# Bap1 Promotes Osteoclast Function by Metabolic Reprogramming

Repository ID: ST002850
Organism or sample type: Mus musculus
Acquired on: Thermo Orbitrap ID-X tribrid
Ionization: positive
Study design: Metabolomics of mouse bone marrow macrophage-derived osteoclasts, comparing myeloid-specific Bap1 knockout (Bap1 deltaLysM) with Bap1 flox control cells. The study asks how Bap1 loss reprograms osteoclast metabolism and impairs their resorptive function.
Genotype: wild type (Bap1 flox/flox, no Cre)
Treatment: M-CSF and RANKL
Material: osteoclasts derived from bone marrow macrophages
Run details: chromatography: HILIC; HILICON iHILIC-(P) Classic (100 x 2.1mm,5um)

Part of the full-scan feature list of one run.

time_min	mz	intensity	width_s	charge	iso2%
4.60	606.062	6.0e4	30	-	-
4.60	148.060	5.9e4	7	-	-
4.60	160.097	5.7e4	10	-	-
4.60	295.129	4.6e4	7	-	-
4.60	401.203	4.1e4	11	-	-
4.60	366.549	4.1e4	32	-	-
4.60	337.051	4.1e4	33	-	-
4.60	415.219	3.8e4	21	-	-
4.60	238.165	3.5e4	10	-	-
4.60	549.064	2.7e4	23	-	-
4.60	555.361	2.6e4	23	-	-
4.60	291.038	2.4e4	35	-	-
4.60	159.113	1.7e4	14	-	-
4.60	424.183	1.3e4	7	-	-
4.60	294.112	1.2e4	11	-	-
4.63	603.371	1.1e5	7	-	-
4.63	248.124	7.6e4	9	-	-
4.63	373.118	6.5e4	7	-	-
4.63	147.076	5.8e4	9	-	-
4.63	402.271	4.9e4	14	-	-
4.63	432.209	4.4e4	16	-	-
4.63	416.264	3.9e4	12	-	-
4.63	228.171	3.3e4	19	-	-
4.63	451.266	3.1e4	12	-	-
4.63	287.135	2.3e4	9	-	-
4.63	502.251	2.1e4	7	-	-
4.63	872.076	2.1e4	39	-	-
4.63	186.124	1.9e4	12	-	-
4.63	384.097	1.6e4	7	-	-
4.63	284.047	1.2e4	12	-	-
4.63	111.092	1.0e4	12	-	-
4.66	585.361	7.6e4	7	1	-
4.66	577.812	6.0e4	10	2	-
4.66	678.877	4.4e4	7	-	-
4.66	227.114	4.0e4	7	-	-
4.66	376.183	3.8e4	10	-	-
4.66	353.146	3.3e4	7	-	-
4.66	547.272	3.3e4	7	-	-
4.66	398.204	2.8e4	9	-	-
4.66	531.314	2.5e4	35	-	-
4.66	388.183	2.1e4	7	-	-
4.66	445.204	1.5e4	7	-	-
4.68	714.396	1.7e5	9	2	-
4.68	218.113	1.1e5	9	-	-
4.68	707.389	6.2e4	7	2	-
4.68	488.308	6.0e4	14	1	-
4.68	460.240	5.9e4	7	-	-
4.68	389.203	5.8e4	7	-	-
4.68	344.156	5.8e4	7	-	-
4.68	284.135	5.7e4	7	-	-
4.68	204.087	5.5e4	22	-	-
4.68	230.113	5.5e4	7	-	-
4.68	419.214	5.1e4	10	-	-
4.68	335.156	4.5e4	7	-	-
4.68	348.177	4.5e4	7	-	-
4.68	173.092	4.1e4	5	-	-
4.68	183.043	4.0e4	7	-	-
4.68	405.198	3.5e4	7	-	-
4.68	460.288	3.3e4	12	-	-
4.68	637.349	2.5e4	10	2	-
4.68	372.188	2.2e4	24	-	-
4.68	314.146	2.2e4	7	-	-
4.68	351.133	1.6e4	7	-	-
4.68	365.149	1.3e4	9	-	-
4.71	178.107	1.8e5	9	-	-
4.71	375.187	1.1e5	9	-	-
4.71	778.871	8.9e4	7	2	-
4.71	305.146	8.3e4	10	-	-
4.71	393.225	8.1e4	14	1	-
4.71	243.109	8.0e4	7	-	-
4.71	387.698	7.9e4	7	2	-
4.71	203.103	7.2e4	7	-	-
4.71	244.129	5.2e4	7	-	-
4.71	423.260	4.0e4	14	-	-
4.71	444.293	4.0e4	22	-	-
4.71	645.393	4.0e4	7	-	-
4.71	418.193	3.8e4	9	-	-
4.71	264.119	3.4e4	9	-	-
4.71	484.324	2.4e4	12	-	-
4.71	477.249	2.1e4	10	-	-
4.71	529.309	2.1e4	14	-	-
4.71	592.345	1.6e4	9	-	-
4.71	346.172	1.6e4	14	-	-
4.71	455.225	1.3e4	12	-	-
4.74	198.089	1.8e5	7	-	-
4.74	423.738	1.1e5	9	2	-
4.74	318.166	8.6e4	9	-	-
4.74	446.225	8.5e4	9	-	-
4.74	642.849	7.9e4	7	2	-
4.74	416.251	5.8e4	9	-	-
4.74	204.098	5.3e4	10	-	-
4.74	667.312	4.5e4	5	-	-
4.74	431.214	3.3e4	7	-	-
4.74	846.468	3.2e4	9	-	-
4.74	755.963	3.1e4	7	-	-
4.74	602.351	2.2e4	10	-	-
4.74	688.388	2.1e4	14	-	-
4.74	167.082	2.0e4	16	-	-
4.77	118.085	2.0e5	9	-	-
4.77	424.698	1.7e5	9	2	-
4.77	98.984	1.5e5	7	-	-
4.77	345.250	1.2e5	10	1	-
4.77	234.108	1.1e5	7	-	-
4.77	848.389	6.4e4	7	1	-
4.77	270.120	5.0e4	7	-	-
4.77	517.334	3.6e4	31	-	-
4.77	448.256	3.5e4	9	-	-
4.77	304.150	3.4e4	14	-	-
4.77	106.053	3.0e4	106	-	-
4.77	586.283	2.8e4	7	-	-
4.77	355.187	2.1e4	7	-	-
4.77	317.146	1.8e4	14	-	-
4.77	543.350	1.7e4	12	-	-
4.77	97.065	1.5e4	12	-	-
4.80	288.228	1.8e5	12	-	-
4.80	116.073	1.7e5	12	-	-
4.80	373.256	1.5e5	12	1	-
4.80	555.277	1.2e5	9	-	-
4.80	116.074	1.1e5	7	-	-
4.80	133.061	1.1e5	7	-	-
4.80	430.302	9.4e4	19	-	-
4.80	416.287	9.3e4	12	-	-
4.80	193.082	7.7e4	7	-	-
4.80	116.075	5.2e4	9	-	-
4.80	409.748	5.1e4	9	-	-
4.80	456.318	4.4e4	10	-	-
4.80	529.346	4.1e4	12	-	-
4.80	499.226	3.7e4	7	-	-
4.80	350.102	3.3e4	7	-	-
4.80	478.269	2.7e4	7	-	-
4.80	288.192	2.6e4	14	-	-
4.80	132.066	2.5e4	12	-	-
4.80	422.239	2.3e4	9	-	-
4.80	521.270	2.1e4	9	-	-
4.80	200.139	2.0e4	7	-	-
4.80	291.130	1.5e4	7	-	-
4.80	131.082	1.4e4	16	-	-
4.80	527.356	1.3e4	7	-	-
4.80	178.123	1.2e4	10	-	-
4.83	413.203	2.0e5	9	1	-
4.83	430.266	1.9e5	10	1	-
4.83	786.164	1.5e5	9	1	-
4.83	474.303	1.1e5	14	1	-
4.83	348.170	1.0e5	9	-	-
4.83	446.297	8.6e4	9	-	-
4.83	323.064	7.8e4	7	-	-
4.83	553.298	7.5e4	9	1	-
4.83	487.324	6.9e4	12	-	-
4.83	231.145	6.4e4	9	-	-
4.83	657.429	6.3e4	9	-	-
4.83	275.135	5.8e4	12	-	-
4.83	599.843	5.3e4	9	-	-
4.83	637.804	4.6e4	12	2	-
4.83	116.074	4.2e4	14	-	-
4.83	511.233	3.6e4	9	-	-
4.83	101.071	3.5e4	22	-	-
4.83	261.119	3.4e4	9	-	-
4.83	500.246	3.2e4	7	-	-
4.83	429.763	3.0e4	14	-	-
4.83	845.926	3.0e4	17	-	-
4.83	156.077	2.4e4	16	-	-
4.83	507.292	2.1e4	9	-	-
4.83	194.118	1.9e4	7	-	-
4.83	399.187	1.8e4	17	-	-
4.83	356.711	1.5e4	9	-	-
4.83	644.361	1.3e4	12	-	-
4.86	146.081	1.6e5	10	-	-
4.86	306.081	1.1e5	9	-	-
4.86	135.030	6.9e4	12	-	-
4.86	100.076	6.2e4	22	-	-
4.86	389.239	5.3e4	21	-	-
4.86	805.912	5.2e4	9	2	-
4.86	365.218	4.3e4	10	-	-
4.86	729.893	3.9e4	12	2	-
4.86	472.276	3.7e4	9	-	-
4.86	449.243	3.7e4	10	-	-
4.86	70.066	3.6e4	16	-	-
4.86	156.102	3.5e4	10	-	-
4.86	359.229	3.2e4	16	-	-
4.86	128.071	2.9e4	9	-	-
4.86	268.104	2.6e4	14	-	-
4.86	290.269	2.4e4	17	-	-
4.86	174.185	1.9e4	12	-	-
4.86	122.098	1.7e4	26	-	-
4.89	124.087	1.9e5	22	-	-
4.89	567.191	1.4e5	9	-	-
4.89	320.164	1.1e5	10	-	-
4.89	318.203	9.9e4	10	-	-
4.89	343.161	8.7e4	10	-	-
4.89	153.054	7.9e4	12	-	-
4.89	203.139	6.2e4	24	-	-
4.89	353.722	5.1e4	7	-	-
4.89	476.235	4.7e4	14	-	-
4.89	285.096	4.3e4	14	-	-
4.89	371.229	3.9e4	19	-	-
4.89	286.679	3.7e4	14	-	-
4.89	406.157	3.5e4	7	-	-
4.89	86.060	2.2e4	29	-	-
4.89	595.307	2.0e4	9	-	-
4.91	153.041	1.5e5	12	-	-
